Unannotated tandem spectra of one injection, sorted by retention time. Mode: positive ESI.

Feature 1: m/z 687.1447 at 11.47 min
       m/e   Relative
=====================
  438.2903          5
  667.4639        257
  667.7975        261
  668.1335        140
  668.4686         55
  668.8013         23
  669.1328          6
  685.4437         10
  687.1455        999

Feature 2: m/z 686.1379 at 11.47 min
       m/e   Relative
=====================
  226.9548         24
  409.2691         20
  438.2974         24
  467.3145         29
  505.3381         24
  563.3846         20
  667.4627        933
  667.7001         36
  667.7969        999
  668.1307        549
  668.4678        173
  668.8046         56
  683.4120         30
  686.1381        946

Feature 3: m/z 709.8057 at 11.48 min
       m/e   Relative
=====================
  226.9545         26
  265.9644         21
  365.1401        213
  366.1422         77
  667.4643        147
  667.7968        140
  668.1326         77
  668.4640         24
  686.1408        157
  686.4734        146
  686.8105        999
  687.1461        974
  687.4796        740
  687.8136        328
  688.1476        160
  688.4792         46
  707.4966         88

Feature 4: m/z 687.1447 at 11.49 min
       m/e   Relative
=====================
  667.4639         91
  667.7966         89
  668.1337         51
  668.4684         19
  668.8004          8
  685.4423          6
  687.1452        999

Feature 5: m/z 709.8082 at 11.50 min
       m/e   Relative
=====================
  365.1410        127
  366.1436         42
  667.4626         63
  667.7989         82
  668.1315         39
  686.1381         81
  686.4727         89
  686.8104        919
  687.1456        999
  687.4793        652
  687.8128        335
  688.1490        142
  688.4813         44
  707.4987         51

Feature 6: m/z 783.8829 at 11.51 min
       m/e   Relative
=====================
  226.9542         23
  265.9677          8
  467.8121          7
  687.4784          7
  764.2021         21
  764.5382         18
  764.8594         11
  765.2013          8
  769.0226          8
  769.2748         11
  769.5191         12
  769.7784          7
  780.0289         10
  780.2830         16
  780.5317         35
  780.7825         20
  781.0368         15
  783.8841        999

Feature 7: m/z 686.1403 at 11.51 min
       m/e   Relative
=====================
  226.9529         47
  380.2504         39
  389.2574         46
  409.2759         37
  438.2935         72
  447.2995         50
  467.3125         46
  496.3403         35
  563.3790         47
  621.4228         48
  667.4645        638
  667.7979        686
  668.1316        348
  668.4669        128
  679.4700         40
  683.4236         42
  684.4656         35
  686.1385        999

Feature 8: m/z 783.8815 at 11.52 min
       m/e   Relative
=====================
  226.9545         21
  438.2918          6
  467.3149          6
  496.8403          6
  525.3509          7
  583.4026          8
  764.2031         11
  764.5355         16
  764.8779         10
  769.2723          8
  769.5204         10
  769.7659          5
  780.0269          6
  780.2822         19
  780.5330         27
  780.7817         20
  781.0241          9
  783.8829        999

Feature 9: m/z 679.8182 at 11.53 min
       m/e   Relative
=====================
  226.9544         51
  337.1087        378
  338.1100         86
  365.1406        999
  366.1436        191
  380.2503         50
  389.2528         64
  409.2716         60
  438.2917         85
  447.2986         62
  467.3160         67
  467.8160         54
  525.3589         49
  676.7932        411
  677.1284        475
  677.4655        428
  677.7983        163
  678.1326         65

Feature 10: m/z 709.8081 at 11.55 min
       m/e   Relative
=====================
  365.1403         68
  686.1404         29
  686.4717         36
  686.8096        908
  687.1435        999
  687.4793        681
  687.8128        365
  688.1483        138
  688.4843         41
  707.4937         31

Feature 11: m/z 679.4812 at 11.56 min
       m/e   Relative
=====================
  117.0911         49
  226.9530         71
  337.1088        480
  338.1115         84
  365.1402        999
  366.1436        215
  380.2504         79
  389.2544         71
  409.2726         95
  438.2947         89
  447.2968         75
  467.3147         79
  496.3356         79
  525.3516         55
  676.7954        270
  677.1283        332
  677.4610        260
  677.7941        108

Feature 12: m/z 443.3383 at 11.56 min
       m/e   Relative
=====================
   90.9772         38
  129.9924         73
  158.9655         38
  179.0704         33
  259.0353         35
  315.0971         37
  389.1701         45
  441.3196         36
  443.3370        999

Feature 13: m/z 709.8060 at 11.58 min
       m/e   Relative
=====================
  365.1396         48
  686.8098        913
  687.1443        999
  687.4785        641
  687.8128        317
  688.1467        123
  688.4805         43

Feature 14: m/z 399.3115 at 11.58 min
       m/e   Relative
=====================
   85.9954         25
   90.9766         35
  129.9882        160
  158.9657         22
  197.9756         34
  261.1148         31
  337.1102         36
  397.2983         37
  399.3126        999

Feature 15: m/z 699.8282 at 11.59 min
       m/e   Relative
=====================
  158.9654        184
  226.9538        999
  362.9306        138
  380.2510         85
  389.2552        158
  409.2710         81
  438.2974         93
  447.2956        215
  467.3140         81
  505.3417        148
  525.3547        101
  563.3815        122
  621.4246        160
  679.4644        195
  680.4747         75
  696.1411         96
  696.4787        164
  696.8134        140

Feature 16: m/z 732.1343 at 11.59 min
       m/e   Relative
=====================
  158.9640         41
  226.9538        151
  362.9258         27
  686.8091        839
  687.1440        999
  687.4766        758
  687.8142        363
  688.1487        147
  688.4785         39
  705.8159         30
  706.1571         40
  706.4811         30
  728.7460         41
  728.9950         56
  729.4967         59
  729.8350         32
  730.1644        261
  730.4987        354

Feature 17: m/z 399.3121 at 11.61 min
       m/e   Relative
=====================
   85.9992         22
   90.9770         21
  129.9887        102
  158.9635         17
  265.9649         36
  396.4595         29
  397.4651         20
  399.3116        999

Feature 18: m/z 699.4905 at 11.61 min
       m/e   Relative
=====================
  117.0913        134
  158.9658        306
  226.9543        999
  362.9299        138
  389.2541        179
  409.2725        156
  438.2926        202
  447.2974        290
  467.3176        147
  496.3345        135
  505.3361        243
  563.3809        205
  621.4243        260
  679.4642        342
  696.1389        255
  696.4747        565
  696.8124        373
  697.1431        139

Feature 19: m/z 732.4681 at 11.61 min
       m/e   Relative
=====================
  158.9665         24
  226.9532        100
  686.8090        914
  687.1436        999
  687.4780        607
  687.8137        392
  688.1475        117
  688.4893         26
  706.1608         53
  706.4878         27
  728.7496         29
  729.0015         49
  729.2593         21
  729.4868         30
  729.8273         24
  730.1628        250
  730.4977        307
  730.8316        210

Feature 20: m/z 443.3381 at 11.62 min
       m/e   Relative
=====================
  129.9872         38
  315.0970         52
  333.1147         62
  389.1736         78
  441.3211         52
  443.3384        999

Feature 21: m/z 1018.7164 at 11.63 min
       m/e   Relative
=====================
   99.0818          6
  158.9649         12
  226.9544         55
  265.9631         11
  337.1075          6
  362.9283          9
  430.9120         12
  498.9077          8
  563.3784          7
  737.4976          5
 1016.7626          6
 1018.7166        999

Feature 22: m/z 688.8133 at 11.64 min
       m/e   Relative
=====================
  686.8080        846
  687.1428        999

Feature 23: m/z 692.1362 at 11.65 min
       m/e   Relative
=====================
  158.9661         36
  216.9265         56
  226.9554         94
  667.4667         76
  667.7991        101
  668.1278         49
  687.1396         64
  687.4705         77
  687.8120        108
  688.1461        313
  688.4797        999
  688.7195         87
  688.8160        518
  688.9684        105
  689.1480        167
  689.2216         69
  689.4727         82
  692.1355        222

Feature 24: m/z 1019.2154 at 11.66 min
       m/e   Relative
=====================
  158.9654         11
  226.9535         32
  265.9655          7
  270.9784          7
  337.1103         12
  362.9342         12
  430.9122          7
 1019.2189        999

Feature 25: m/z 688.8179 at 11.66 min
       m/e   Relative
=====================
  686.8080        858
  687.1428        999

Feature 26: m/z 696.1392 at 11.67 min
       m/e   Relative
=====================
  117.0918        151
  158.9666        156
  175.1339        161
  216.9260        159
  226.9531        273
  351.2292        161
  389.2560        251
  409.2711        205
  438.2911        233
  447.2963        371
  467.3142        257
  496.3340        288
  505.3397        336
  563.3837        296
  621.4260        334
  679.4651        425
  692.7951        182
  696.1417        999

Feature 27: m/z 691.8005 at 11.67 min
       m/e   Relative
=====================
  226.9528         33
  687.1465         34
  687.4748         78
  687.8123        268
  688.1461        999
  688.4814        504
  688.7224         37
  688.8150        164
  688.9706         22
  689.1483         37
  691.8010         33

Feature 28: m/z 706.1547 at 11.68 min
       m/e   Relative
=====================
  158.9657         32
  226.9536        114
  365.1393         47
  686.8096        997
  687.1439        999
  687.4774        631
  687.8123        270
  688.1462         86
  688.4749         31
  706.1574        160

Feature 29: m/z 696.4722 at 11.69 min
       m/e   Relative
=====================
  117.0927        147
  158.9644         95
  175.1343         93
  226.9539        219
  313.1982         79
  389.2544        203
  409.2684        140
  438.2921        173
  447.2970        190
  448.3018         88
  467.3126        145
  496.3352        155
  505.3366        223
  563.3810        170
  621.4261        228
  679.4646        326
  680.4645         95
  696.4758        999

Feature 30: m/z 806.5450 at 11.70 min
       m/e   Relative
=====================
  158.9663         49
  226.9535        211
  265.9655         91
  362.9300         42
  430.9136         33
  686.8071         54
  687.1396         50
  783.5474        870
  783.8810        999
  784.2160        774
  784.5513        415
  784.8854        215
  785.2252         49
  787.2817         41
  802.8898         53
  803.2255         71
  803.5644         67
  803.8997         38

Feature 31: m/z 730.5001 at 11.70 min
       m/e   Relative
=====================
  226.9521         71
  686.8080        973
  687.1440        999
  687.4797        566
  687.8117        301
  688.1477         98
  688.4928         40
  705.4858        151
  705.8217        158
  706.1552        277
  706.4908        268
  706.8271        115
  707.1590         45
  710.7363         44
  710.9800         33
  728.4996         47
  728.7488         58
  730.4960        238

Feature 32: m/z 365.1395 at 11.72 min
       m/e   Relative
=====================
   90.9773        963
  158.9660        672
  163.0769         36
  226.9541        262
  243.1050         43
  363.2073         41
  365.1403        999

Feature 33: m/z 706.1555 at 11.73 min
       m/e   Relative
=====================
  158.9657         42
  226.9539        128
  365.1381         55
  686.8082        998
  687.1426        999
  687.4775        636
  687.8111        259
  688.1454         84
  688.4795         24
  706.1542        427

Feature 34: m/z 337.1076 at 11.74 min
       m/e   Relative
=====================
  267.1584         21
  335.1846        117
  337.1082        999

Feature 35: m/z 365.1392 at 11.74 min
       m/e   Relative
=====================
   90.9772        743
  158.9656        496
  161.0222         43
  226.9535        241
  243.1040         69
  363.2166         35
  365.1392        999

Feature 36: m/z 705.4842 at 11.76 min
       m/e   Relative
=====================
  158.9653         58
  226.9536        245
  362.9283         34
  365.1387         67
  686.8079        914
  687.1430        999
  687.4764        567
  687.8096        201
  688.1458         62
  705.4835        310

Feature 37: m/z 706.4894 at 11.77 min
       m/e   Relative
=====================
  158.9655         33
  226.9534        115
  365.1385         73
  686.8086        965
  687.1415        999
  687.4773        545
  687.8112        221
  688.1461         76
  688.4771         25
  706.4899        945

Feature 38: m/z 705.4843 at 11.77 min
       m/e   Relative
=====================
  158.9662         64
  226.9536        283
  362.9272         25
  365.1407         85
  686.8078        875
  687.1420        999
  687.4779        563
  687.8131        211
  688.1443         49
  705.4844        345

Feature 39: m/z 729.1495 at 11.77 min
       m/e   Relative
=====================
  226.9527         82
  265.9641         38
  686.8078        671
  687.1431        752
  687.4764        403
  687.8120        149
  688.1416         38
  705.4833        287
  705.8170        264
  706.1548        999
  706.4899        899
  706.8258        622
  707.1563        256
  707.4936        148
  707.8317         45
  710.4866         38
  710.9868         42
  725.4984         50

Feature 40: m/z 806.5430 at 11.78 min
       m/e   Relative
=====================
  158.9658         50
  226.9532        207
  265.9651        115
  362.9298         38
  430.9176         39
  783.5463        882
  783.8802        999
  784.1322         39
  784.2162        746
  784.5504        399
  784.8896        170
  785.2173         51
  791.5372         36
  802.5518         41
  802.8909        105
  803.2265        178
  803.5639        117
  803.8985         55

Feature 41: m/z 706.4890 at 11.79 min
       m/e   Relative
=====================
  158.9658         23
  226.9535         83
  362.9281         11
  365.1385         39
  366.1424         10
  686.8083        429
  687.1431        447
  687.4771        255
  687.8119        112
  688.1459         43
  688.4743         13
  706.4904        999

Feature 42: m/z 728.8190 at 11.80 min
       m/e   Relative
=====================
  226.9545         33
  686.8080        248
  687.1433        244
  687.4773        186
  687.8108         61
  705.4839        126
  705.8171        136
  706.1561        881
  706.4910        999
  706.8253        686
  707.1588        324
  707.4909        130
  707.8246         59
  710.7377         31
  710.9844         24
  725.2456         39
  725.4984         75
  725.9929         24

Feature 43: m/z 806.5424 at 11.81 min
       m/e   Relative
=====================
  158.9652         58
  226.9532        179
  265.9636        112
  362.9312         42
  783.5463        850
  783.8808        999
  784.2159        694
  784.5523        389
  784.8804        177
  785.2202         96
  787.0335         29
  787.5361         47
  802.5617         37
  802.8889        160
  803.2278        225
  803.5663        145
  803.8962         85
  804.2410         32

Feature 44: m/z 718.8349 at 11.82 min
       m/e   Relative
=====================
  158.9657        334
  226.9533        999
  243.9457        208
  380.2463        198
  389.2540        235
  447.2928        214
  467.3176        172
  505.3396        235
  679.4644        178
  686.8112        365
  687.1406        431
  687.4780        285
  696.1432        255
  696.4749        363
  696.8085        242
  699.7256        309
  699.9783        288
  715.4869        184

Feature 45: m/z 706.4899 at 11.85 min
       m/e   Relative
=====================
  158.9653          9
  226.9540         32
  365.1382         16
  686.8078         71
  687.1422         77
  687.4753         43
  687.8108         17
  688.1436          7
  706.4900        999

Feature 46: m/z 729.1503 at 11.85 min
       m/e   Relative
=====================
  226.9537         35
  686.8057         68
  687.1418         61
  687.4764         40
  687.8101         24
  705.4836         58
  705.8237         56
  706.1555        942
  706.4904        999
  706.8253        678
  707.1595        380
  707.4930        136
  707.8309         45
  725.4979         25

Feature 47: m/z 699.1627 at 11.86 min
       m/e   Relative
=====================
   90.9768         73
  158.9654        214
  226.9531        999
  362.9312        108
  389.2574         70
  409.2717        128
  438.2921        165
  438.7931         65
  447.2978        103
  467.3135        110
  496.3334         99
  525.3507         89
  554.3762         74
  679.4594         93
  696.1412        440
  696.4739        514
  696.8085        420
  697.1423        180

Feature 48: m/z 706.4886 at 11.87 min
       m/e   Relative
=====================
  158.9659          6
  226.9529         20
  365.1382         12
  686.8067         30
  687.1417         35
  687.4742         20
  687.8090         10
  706.4889        999

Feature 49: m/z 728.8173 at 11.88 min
       m/e   Relative
=====================
  686.8054         26
  705.4811         27
  705.8168         23
  706.1538        840
  706.4887        999
  706.8228        736
  707.1578        351
  707.4922        155
  707.8284         37
  725.2402         24
  725.4974         29

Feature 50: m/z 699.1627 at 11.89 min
       m/e   Relative
=====================
   90.9776         84
  117.0918         70
  158.9653        222
  226.9536        999
  362.9300        118
  380.2486         81
  389.2569         75
  409.2697        136
  430.9170         84
  438.2914        130
  447.2971         78
  467.3142        175
  496.3381         82
  525.3543         85
  696.1381        333
  696.4709        360
  696.8093        274
  697.1475        119

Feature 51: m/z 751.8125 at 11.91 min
       m/e   Relative
=====================
  226.9504         49
  706.1536        984
  706.3688         37
  706.4887        999
  706.8247        697
  707.1591        343
  707.4919        129
  707.8224         46
  725.1712         30
  725.4922         25
  736.0001         53
  736.2477         64
  736.4938         40
  736.7545         41
  748.8356         30
  749.5080        310
  749.8421        304
  750.1792        224

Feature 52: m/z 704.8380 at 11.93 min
       m/e   Relative
=====================
   90.9768         73
  158.9641        244
  226.9525        999
  294.9418         84
  362.9282        196
  365.1363        259
  409.2725         81
  430.9157         78
  438.2928        106
  467.3113         95
  496.3307         60
  505.3333         56
  525.3574         62
  621.4183         69
  679.4583         80
  686.8061        185
  687.1384        176
  687.4747        104

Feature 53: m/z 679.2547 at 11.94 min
       m/e   Relative
=====================
  158.9678         22
  226.9523         49
  337.1067        454
  338.1119         98
  365.1375        999
  366.1418        274
  367.1443         42
  677.4619        134
  677.7104        200

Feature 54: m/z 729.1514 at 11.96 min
       m/e   Relative
=====================
  706.1544        966
  706.4888        999
  706.8230        697
  707.1578        341
  707.4921        136
  707.8267         49
  725.4984         37
  725.8381         34

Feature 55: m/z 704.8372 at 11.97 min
       m/e   Relative
=====================
  158.9657        243
  226.9525        999
  362.9275        131
  365.1387        248
  389.2509         73
  409.2664         91
  430.9169         94
  438.2928        105
  447.2931        100
  467.3123         98
  496.3373         64
  525.3568         66
  563.3777         98
  621.4227         76
  679.4613         84
  686.8062         81
  687.1411        111
  701.2640         65

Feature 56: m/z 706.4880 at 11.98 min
       m/e   Relative
=====================
  226.9528          9
  706.4880        999

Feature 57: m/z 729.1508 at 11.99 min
       m/e   Relative
=====================
  706.1537        968
  706.4882        999
  706.8228        721
  707.1567        356
  707.4911        137
  707.8246         50
  725.5007         62
  725.8332         43
  726.1674         30

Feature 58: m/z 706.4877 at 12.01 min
       m/e   Relative
=====================
  226.9524          8
  706.4875        999

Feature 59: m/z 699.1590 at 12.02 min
       m/e   Relative
=====================
  158.9643        190
  226.9525        999
  313.2021        101
  351.2256         86
  362.9271        162
  380.2491        166
  389.2552        147
  409.2693        213
  409.7699        105
  438.2894        199
  438.7888        105
  447.2954        124
  467.3094        255
  467.8121        126
  496.3325        211
  505.3357        115
  525.3522        140
  679.4630         87

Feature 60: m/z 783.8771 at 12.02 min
       m/e   Relative
=====================
   90.9767         11
  158.9652         10
  226.9513         42
  243.9434         10
  362.9261         10
  706.1511         22
  706.4956         35
  706.8182         18
  765.2618         12
  765.5196         18
  765.7587         12
  769.0145         11
  769.5193         10
  780.2728         14
  780.5229         31
  780.7768         12
  781.0163          9
  783.8764        999

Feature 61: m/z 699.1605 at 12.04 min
       m/e   Relative
=====================
  117.0932        116
  158.9642        244
  226.9527        999
  351.2307        109
  371.2419        109
  380.2481        164
  389.2544        152
  409.2690        303
  409.7726        128
  438.2898        330
  438.7921        105
  447.2957        229
  467.3095        286
  467.8082        135
  496.3334        208
  505.3351        144
  525.3547        176
  554.3707        126

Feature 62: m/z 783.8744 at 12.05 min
       m/e   Relative
=====================
  158.9646         16
  226.9522         79
  243.9386         17
  265.9664         16
  706.1519         40
  706.4888         67
  706.8254         38
  765.2706         27
  765.5190         13
  765.7550         13
  769.2661         33
  769.7687         13
  780.0283         14
  780.2749         20
  780.5234         18
  780.7852         25
  781.0297         14
  783.8767        999

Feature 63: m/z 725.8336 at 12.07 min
       m/e   Relative
=====================
  706.1519        955
  706.4871        999
  706.8213        583
  707.1564        252
  707.4915         82
  707.8254         28
  725.8334        158

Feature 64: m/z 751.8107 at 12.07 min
       m/e   Relative
=====================
  226.9528         60
  706.1510        999
  706.4858        898
  706.7230         34
  706.8227        648
  707.1541        373
  707.4913        161
  725.5038        159
  725.8330        223
  726.1703        127
  726.5038         53
  735.9993         48
  736.2510         48
  736.4987         39
  749.4517         41
  749.5076        217
  749.8423        246
  750.1797        195

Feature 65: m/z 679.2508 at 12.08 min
       m/e   Relative
=====================
  158.9661         45
  226.9540         67
  337.1073        528
  338.1106         72
  365.1380        999
  366.1409        217
  367.1399         41
  677.4579        127
  677.7073        149

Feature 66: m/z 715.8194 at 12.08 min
       m/e   Relative
=====================
  117.0927         98
  158.9656        120
  226.9528        328
  389.2538        193
  409.2710        140
  438.2914        108
  447.2938        210
  467.3103        119
  496.3378        158
  505.3359        166
  525.3532         98
  563.3784        117
  621.4221        123
  679.4629        248
  680.4597         99
  713.9861        149
  714.2399        253
  715.8175        999

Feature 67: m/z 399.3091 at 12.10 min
       m/e   Relative
=====================
  107.9682         37
  129.9877        112
  337.1147         38
  397.2905         31
  399.3096        999

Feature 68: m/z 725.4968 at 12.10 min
       m/e   Relative
=====================
  706.1528        951
  706.4869        999
  706.8212        618
  707.1564        249
  707.4912         94
  725.4986        296

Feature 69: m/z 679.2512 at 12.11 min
       m/e   Relative
=====================
  158.9630         36
  226.9535         57
  337.0559         21
  337.1058        467
  338.1098        105
  365.1367        999
  366.1400        230
  677.4615         97
  677.7090         99

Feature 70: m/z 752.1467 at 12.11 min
       m/e   Relative
=====================
  158.9660         23
  226.9529         56
  706.1526        915
  706.4861        999
  706.8225        515
  707.1577        263
  707.4938        112
  725.4963         62
  725.8319        171
  726.1678        114
  726.4996         83
  726.8383         25
  736.2490         47
  749.4340         30
  749.5068        162
  749.8399        197
  750.1764        114
  750.5112         84

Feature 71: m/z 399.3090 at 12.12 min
       m/e   Relative
=====================
  129.9891         65
  158.9622         42
  399.3089        999

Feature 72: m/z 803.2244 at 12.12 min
       m/e   Relative
=====================
   90.9742         25
  158.9651         57
  226.9521        172
  243.9412         30
  265.9630         21
  362.9274         22
  706.1552         25
  706.4915         28
  737.4958         23
  783.5361        161
  783.7866         32
  783.8767        187
  784.0242         23
  784.2073        118
  784.2832         22
  784.5411         87
  801.5581         30
  803.2239        999

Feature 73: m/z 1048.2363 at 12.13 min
       m/e   Relative
=====================
  158.9662         39
  226.9515         38
  362.9240         15
  430.9123         18
 1048.2324        999

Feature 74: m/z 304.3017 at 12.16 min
       m/e   Relative
=====================
   80.0510        207
  304.3015        999

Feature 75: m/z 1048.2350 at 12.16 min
       m/e   Relative
=====================
   90.9771         49
  158.9640         91
  216.9226         27
  226.9511        345
  227.9564         18
  228.9521         20
  352.8966         26
  362.9294         72
  420.8846         21
  430.9159        122
  431.9104         23
  432.9153         30
  447.9052         31
  566.8848         20
  634.8900         34
  636.8835         20
  651.8633         19
 1048.2340        999

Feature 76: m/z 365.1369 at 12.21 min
       m/e   Relative
=====================
   90.9766        999
  158.9651        662
  159.9704         24
  226.9518        215
  243.1027         26
  365.1359        439

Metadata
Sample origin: Homo sapiens
Mass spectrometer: impact
Clinical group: healthy
Method: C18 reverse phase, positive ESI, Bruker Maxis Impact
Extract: methanol-water (1:1)
Material: feces
Dataset: SEED Grants - - Fecal
